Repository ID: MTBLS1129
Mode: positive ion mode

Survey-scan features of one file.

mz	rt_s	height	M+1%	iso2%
554.026	167	9.8e3	88	-
441.789	167	8.1e3	51	-
272.936	167	8.0e3	-	-
444.029	167	7.4e3	-	-
118.122	167	6.8e3	-	-
563.764	167	3.6e3	-	-
882.563	167	4.3e3	60	-
245.135	168	5.2e3	-	-
583.299	168	4.0e3	-	-
184.002	168	1.4e4	-	-
501.287	168	1.0e4	43	-
218.151	168	6.8e3	-	-
640.538	168	6.7e3	-	-
500.618	168	5.7e3	110	-
447.748	168	3.9e3	-	-
555.362	168	3.5e3	38	-
640.137	168	1.0e4	-	-
640.339	168	9.9e3	-	-
639.931	168	6.4e3	-	-
533.619	168	6.2e3	56	-
257.975	168	5.2e3	-	-
298.039	168	5.0e3	-	-
639.941	169	5.9e3	-	-
215.092	169	5.6e3	-	-
406.677	169	9.5e3	42	-
774.393	169	6.8e3	35	-
371.158	169	5.7e3	-	-
273.095	169	3.7e3	-	-
703.362	169	3.4e3	48	-
497.231	170	5.5e3	-	-
424.162	170	3.7e3	-	-
457.120	170	1.9e4	16	-
498.945	170	1.6e4	74	-
459.278	170	1.2e4	26	-
747.908	170	7.0e3	69	-
511.593	170	4.9e3	84	-
682.361	170	3.6e3	-	-
459.996	171	4.4e3	-	-
431.997	171	2.3e4	18	14
597.990	171	1.2e4	22	19
308.481	171	9.3e3	25	-
299.494	171	7.7e3	44	-
506.235	171	5.2e3	-	-
388.009	171	4.6e3	-	-
316.488	171	3.8e3	28	-
300.492	171	3.5e3	-	-
760.896	171	1.7e4	58	-
335.462	171	3.8e3	-	-
608.919	172	2.7e4	-	-
609.120	172	2.1e4	-	-
761.146	172	1.5e4	-	-
608.718	172	1.5e4	16	-
609.318	172	1.2e4	-	-
609.518	172	6.6e3	-	-
724.132	172	3.5e3	-	-
565.603	172	1.3e4	92	-
541.750	172	1.2e4	51	-
374.153	172	4.8e3	-	-
333.802	172	3.6e3	-	-
587.313	172	6.6e3	-	-
587.510	172	4.7e3	-	-
554.263	172	4.5e3	80	-
695.863	172	4.3e3	73	-
583.115	172	2.1e4	-	-
728.883	172	2.0e4	-	-
583.310	172	2.0e4	-	-
582.908	172	1.4e4	16	-
728.383	172	1.3e4	40	-
418.005	172	7.5e3	-	-
522.005	172	7.2e3	58	-
417.805	172	6.7e3	-	-
393.702	172	6.4e3	-	-
418.205	172	5.2e3	-	-
495.238	172	4.6e3	-	-
738.127	172	4.3e3	-	-
590.906	172	4.0e3	-	-
416.228	172	4.0e3	-	-
393.452	173	1.6e4	-	-
729.138	173	1.1e4	-	-
583.509	173	9.6e3	-	-
523.933	173	9.4e3	90	-
522.255	173	7.1e3	-	-
583.713	173	4.9e3	-	-
418.212	173	4.4e3	-	-
475.325	174	4.2e3	-	-
656.312	174	3.8e3	55	-
598.801	174	5.6e3	53	-
407.711	174	4.5e3	-	-
541.257	174	4.3e3	-	-
503.301	175	8.0e3	31	-
236.073	175	3.6e3	-	-
349.628	175	3.5e3	-	-
640.332	176	8.2e3	-	-
591.284	176	4.8e3	41	-
304.211	176	1.2e4	17	-
640.134	176	9.3e3	-	-
533.788	176	5.7e3	-	-
640.532	176	5.1e3	-	-
533.442	176	4.3e3	-	-
407.140	176	3.8e3	41	-
800.170	176	3.5e3	-	-
533.620	176	7.2e3	56	-
506.763	176	6.8e3	-	-
506.509	176	5.5e3	-	-
515.953	177	3.8e3	85	-
655.080	177	5.3e3	-	-
185.113	177	5.0e3	-	-
655.331	177	3.9e3	-	-
255.945	177	1.4e4	-	-
563.280	177	5.8e3	-	-
448.213	177	5.0e3	60	-
524.267	177	4.1e3	-	-
626.801	177	4.0e3	71	-
257.975	178	4.8e3	-	-
126.989	178	5.2e3	-	-
648.799	178	4.3e3	66	-
547.328	178	5.8e3	-	-
544.518	178	5.0e3	-	-
585.286	178	3.9e3	37	-
957.028	179	3.8e3	-	-
956.738	179	5.6e3	-	-
473.485	179	5.3e3	61	-
956.877	179	4.4e3	-	-
522.207	179	4.3e3	-	-
257.979	179	4.2e3	-	-
956.451	179	3.9e3	-	-
611.969	179	1.6e4	99	-
459.984	179	8.7e3	-	-
468.967	179	6.1e3	-	-
473.736	179	5.3e3	-	-
956.597	179	4.0e3	-	-
666.147	180	2.9e4	27	-
555.459	180	2.4e4	68	-
555.623	180	2.3e4	-	-
666.949	180	1.9e4	-	-
555.292	180	1.4e4	15	-
832.925	180	1.2e4	-	-
832.677	180	1.2e4	67	-
555.959	180	8.0e3	-	-
673.938	180	5.7e3	-	-
674.136	180	5.4e3	-	-
674.337	180	4.1e3	-	-
561.784	180	3.7e3	-	-
183.185	180	7.8e3	-	-
832.425	180	5.9e3	80	-
237.210	181	5.6e3	-	-
198.941	181	1.9e4	-	-
188.921	181	1.4e4	-	-
318.878	181	1.1e4	-	-
151.035	181	9.0e3	-	-
273.955	181	7.1e3	-	-
100.110	181	5.0e3	-	-
541.282	181	5.8e3	61	-
301.072	181	4.8e3	-	-
456.676	182	8.4e3	43	-
874.393	182	6.0e3	-	-
304.789	182	4.7e3	-	-
626.590	182	4.1e3	112	-
613.339	182	1.8e4	21	-
626.840	182	5.7e3	48	-
274.137	182	3.5e3	-	-
236.073	183	3.7e3	-	-
665.355	183	4.0e3	-	-
520.266	184	1.8e4	87	-
533.253	184	4.3e3	-	-
861.134	184	2.9e4	87	-
689.709	184	2.9e4	-	-
551.493	184	2.7e4	-	-
688.909	184	2.2e4	-	-
689.913	184	1.7e4	-	-
860.885	184	1.7e4	-	-
861.884	184	1.7e4	-	-
559.284	184	6.5e3	-	-
559.488	184	5.6e3	-	-
559.083	184	4.7e3	-	-
779.895	184	4.5e3	90	-
699.102	184	4.5e3	-	-
459.914	184	3.9e3	58	-
656.591	184	3.6e3	-	-
559.685	184	3.6e3	-	-
552.097	184	1.8e4	-	-
552.300	184	7.6e3	-	-
870.874	184	5.5e3	-	-
870.618	184	5.2e3	95	-
696.897	184	4.3e3	-	-
696.699	184	4.2e3	-	-
505.767	185	4.0e3	67	-
481.234	185	1.1e4	72	-
491.257	185	7.5e3	84	-
556.992	185	5.5e3	95	-
736.874	185	3.8e3	-	-
652.412	185	1.8e4	26	-
255.945	185	1.3e4	-	-
657.363	185	1.0e4	30	-
871.883	185	5.0e3	-	-
875.818	185	3.6e3	-	-
843.376	186	2.9e4	82	-
675.306	186	2.8e4	-	-
674.703	186	1.7e4	60	-
675.506	186	1.7e4	-	-
697.911	186	1.5e4	-	-
698.107	186	1.4e4	-	-
652.406	186	1.4e4	33	-
843.126	186	1.3e4	-	-
872.382	186	1.2e4	-	-
872.132	186	1.0e4	100	-
698.507	186	8.4e3	-	-
697.706	186	8.0e3	60	-
872.880	186	5.9e3	-	-
218.974	186	4.2e3	-	-
852.856	186	4.1e3	110	-
682.690	186	3.8e3	-	-
698.312	186	1.1e4	-	-
326.064	186	3.6e3	-	-
520.786	186	4.5e3	-	-
467.577	186	3.6e3	-	-
243.206	187	1.6e4	-	-
726.337	187	8.7e3	79	-
520.538	187	3.9e3	-	-
497.210	187	3.5e3	67	-
451.221	187	5.9e3	-	-
112.978	187	1.1e4	-	-
272.936	187	7.8e3	-	-
489.734	187	4.5e3	59	-
935.990	188	1.2e4	12	-
936.130	188	1.0e4	-	-
326.826	188	5.0e3	-	-
936.275	188	9.5e3	-	-
936.417	188	8.1e3	-	-
521.282	188	6.2e3	20	-
921.696	188	6.1e3	-	-
921.552	188	6.1e3	-	-
936.561	188	5.5e3	-	-
935.699	188	4.3e3	92	-
935.841	188	8.6e3	-	-
696.429	188	7.4e3	34	-
921.839	188	5.7e3	-	-
921.410	188	4.8e3	-	-
921.977	188	4.6e3	-	-
273.166	189	1.5e4	-	-
701.391	189	4.6e3	-	-
604.298	189	4.1e3	-	-
357.218	189	3.5e3	-	-
713.420	189	6.9e3	47	-
229.142	189	2.2e4	12	-
217.107	189	8.5e3	-	-
173.080	189	4.4e3	-	-
291.112	189	3.5e3	-	-
229.139	190	2.2e4	11	-
460.255	190	6.5e3	-	-
573.211	190	4.5e3	-	-
358.713	190	3.5e3	-	-
527.947	190	5.3e3	88	-
569.270	191	1.0e4	102	-
273.955	191	5.3e3	-	-
612.880	191	1.3e4	64	-
592.791	191	3.6e3	-	-
231.907	191	6.0e3	-	-
126.990	191	4.6e3	-	-
858.532	191	3.5e3	-	-
765.077	192	8.2e3	124	-
574.815	192	5.5e3	-	-
574.313	192	1.8e4	-	-
574.060	192	1.4e4	72	-
583.800	192	5.1e3	-	-
583.548	192	4.2e3	89	-
271.114	193	4.5e3	-	-
188.068	193	4.5e3	-	-
156.041	193	9.1e3	-	-
272.933	193	8.8e3	-	-
897.410	193	4.1e3	-	-
896.834	193	7.3e3	-	-
897.120	193	7.0e3	-	-
896.686	193	4.9e3	-	-
897.270	193	4.8e3	-	-
257.979	193	4.7e3	-	-
588.721	193	3.7e3	-	-
588.524	194	4.1e3	-	-
560.969	194	8.6e3	92	-
633.337	194	6.7e3	-	-
791.667	194	5.6e3	-	-
199.188	194	4.7e3	-	-
791.417	194	7.6e3	50	-
431.707	194	6.5e3	52	-
633.738	194	4.0e3	-	-
633.538	195	6.1e3	-	-
645.593	195	1.2e4	-	-
645.344	195	9.8e3	111	-
546.056	195	6.6e3	-	-
626.837	195	6.6e3	-	-
555.044	195	6.1e3	-	-
837.503	195	4.9e3	68	-
646.092	195	4.8e3	-	-
860.118	195	4.5e3	140	-
655.082	195	4.3e3	40	-
554.786	195	4.1e3	101	-
655.328	195	4.0e3	-	-
626.583	195	3.6e3	105	-
957.143	195	2.9e4	-	-
956.994	195	2.9e4	10	-
695.958	195	2.8e4	-	-
957.284	195	2.7e4	-	-
957.426	195	2.2e4	-	-
545.558	195	2.2e4	-	-
956.853	195	2.0e4	27	-
545.303	195	1.9e4	68	-
580.135	195	1.6e4	-	-
957.574	195	1.5e4	-	-
726.736	195	1.2e4	129	-
957.715	195	9.9e3	-	-
869.443	195	6.9e3	-	-
869.694	195	6.7e3	-	-
739.383	195	4.2e3	81	-
837.881	195	4.1e3	-	-
703.353	195	3.9e3	-	-
366.109	195	3.6e3	-	-
869.187	195	3.6e3	-	-
696.162	196	2.2e4	-	-
545.550	196	2.0e4	-	-
695.558	196	1.5e4	38	-
696.364	196	1.3e4	-	-
956.715	196	9.7e3	-	-
579.806	196	8.2e3	-	-
837.625	196	6.4e3	-	-
837.753	196	5.9e3	-	-
580.468	196	5.8e3	-	-
579.967	196	1.2e4	100	-
203.063	196	1.1e4	12	-
259.203	196	2.1e4	13	-
567.291	196	3.8e3	56	-
666.343	196	9.5e3	62	-
126.991	197	4.5e3	-	-
149.044	197	3.7e3	-	-
631.340	197	1.1e4	-	-
631.091	197	7.9e3	108	-
256.168	197	4.5e3	-	-
257.975	197	4.2e3	-	-
841.114	197	4.1e3	141	-
640.826	197	4.0e3	45	-
303.170	198	6.2e3	-	-
299.109	198	2.2e4	11	-
147.035	198	4.6e3	-	-
677.331	198	4.3e3	82	-
315.076	198	3.8e3	-	-
406.654	198	1.1e4	39	-
273.955	198	5.0e3	-	-
425.624	198	3.6e3	-	-
285.131	199	2.6e4	-	-
766.707	199	9.5e3	-	-
247.083	199	8.2e3	-	-
662.740	199	4.4e3	-	-
662.943	199	4.1e3	-	-
752.143	199	3.8e3	-	-
591.644	200	1.5e4	79	-
830.511	200	1.0e4	-	-
779.611	200	9.7e3	-	-
766.857	200	9.1e3	-	-
712.082	200	8.3e3	-	-
830.672	200	8.1e3	-	-
996.407	200	6.1e3	-	-
752.391	200	5.5e3	-	-
767.009	200	5.4e3	-	-
664.813	200	4.5e3	-	-
846.374	200	2.1e4	-	-
769.702	200	9.6e3	-	-
712.154	200	8.1e3	-	-
905.921	200	7.6e3	-	-
604.625	200	6.1e3	-	-
906.100	200	5.5e3	-	-
996.518	200	4.7e3	-	-
771.240	200	4.6e3	-	-
952.412	200	4.6e3	-	-
996.712	200	4.6e3	-	-
218.974	200	4.3e3	-	-
664.542	200	3.8e3	-	-
611.975	200	6.4e3	97	-
830.843	200	5.0e3	-	-
712.364	200	3.8e3	-	-
715.511	201	4.6e3	-	-
858.608	201	4.0e3	-	-
715.677	201	4.0e3	-	-
240.150	201	1.9e4	-	-
857.468	201	9.6e3	-	-
944.073	201	6.2e3	-	-
952.745	201	5.6e3	-	-
858.400	201	4.9e3	-	-
952.856	201	4.9e3	-	-
440.240	201	4.6e3	-	-
738.141	201	1.2e4	47	-
738.390	201	1.0e4	-	-
779.702	201	8.4e3	-	-
769.785	201	7.1e3	-	-
848.363	201	6.8e3	-	-
952.629	201	6.5e3	-	-
952.518	201	6.4e3	-	-
737.890	201	6.2e3	-	-
772.786	201	5.2e3	-	-
536.282	201	5.1e3	63	-
218.977	201	4.3e3	-	-
771.419	201	3.8e3	-	-
